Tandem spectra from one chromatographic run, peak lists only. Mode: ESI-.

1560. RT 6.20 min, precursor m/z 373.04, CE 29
        Mass    INTENSITY
      255.24        0.031
      328.73        0.040
      331.42        0.055
      341.41        1.000
      342.48        0.094
      354.42        0.048
      355.37        0.084
      356.22        0.040
      359.39        0.269
      360.47        0.066

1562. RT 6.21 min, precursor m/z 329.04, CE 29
        Mass    INTENSITY
      228.54        0.042
      255.28        0.159
      285.46        0.038
      293.39        0.062
      296.44        0.059
      297.36        0.071
      310.38        0.216
      311.26        1.000
      312.22        0.134
      329.38        0.066

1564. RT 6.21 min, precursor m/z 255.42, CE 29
        Mass    INTENSITY
      237.12        0.117
      238.26        0.031
      255.04        1.000

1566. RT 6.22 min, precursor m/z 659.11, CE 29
        Mass    INTENSITY
      255.14        1.000
      328.66        0.024
      585.09        0.013
      627.63        0.052
      641.69        0.019

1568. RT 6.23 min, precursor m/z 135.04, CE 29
        Mass    INTENSITY
       74.83        0.083
       88.90        0.022
       90.75        0.816
      102.85        0.073
      103.91        0.048
      106.95        0.031
      108.05        0.018
      115.79        0.083
      116.76        0.146
      134.84        1.000

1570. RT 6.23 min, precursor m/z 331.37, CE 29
        Mass    INTENSITY
      313.26        1.000
      314.24        0.226
      331.27        0.240

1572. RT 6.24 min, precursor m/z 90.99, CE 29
        Mass    INTENSITY
       70.90        0.012
       88.77        0.021
       90.74        1.000

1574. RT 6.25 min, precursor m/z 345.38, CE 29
        Mass    INTENSITY
      313.27        1.000
      314.25        0.230
      327.35        0.011
      331.25        0.268
      332.28        0.077

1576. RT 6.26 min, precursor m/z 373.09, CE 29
        Mass    INTENSITY
      255.25        0.116
      327.99        0.102
      328.65        0.093
      341.37        1.000
      342.41        0.182
      354.41        0.114
      355.30        0.303
      359.26        0.480
      360.22        0.125
      373.12        0.092

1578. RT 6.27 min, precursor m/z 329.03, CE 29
        Mass    INTENSITY
      229.14        0.070
      229.82        0.162
      249.06        0.108
      255.28        0.120
      283.51        0.102
      284.31        0.208
      285.19        0.188
      296.04        0.092
      311.11        1.000
      312.46        0.093

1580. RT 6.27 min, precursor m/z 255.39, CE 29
        Mass    INTENSITY
      193.13        0.007
      211.09        0.014
      236.57        0.011
      237.20        0.121
      238.38        0.027
      255.21        1.000

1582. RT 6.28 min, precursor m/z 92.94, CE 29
        Mass    INTENSITY
       60.92        0.003
       61.90        0.001
       70.99        0.001
       71.96        0.001
       72.88        0.002
       92.73        1.000

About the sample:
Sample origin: Nicotiana tabacum
Material: leaf
Method: LC-MS negative ion mode, Thermo LTQ
Strain: White Burley
Data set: M-CMV infected Nicotiana tabacum
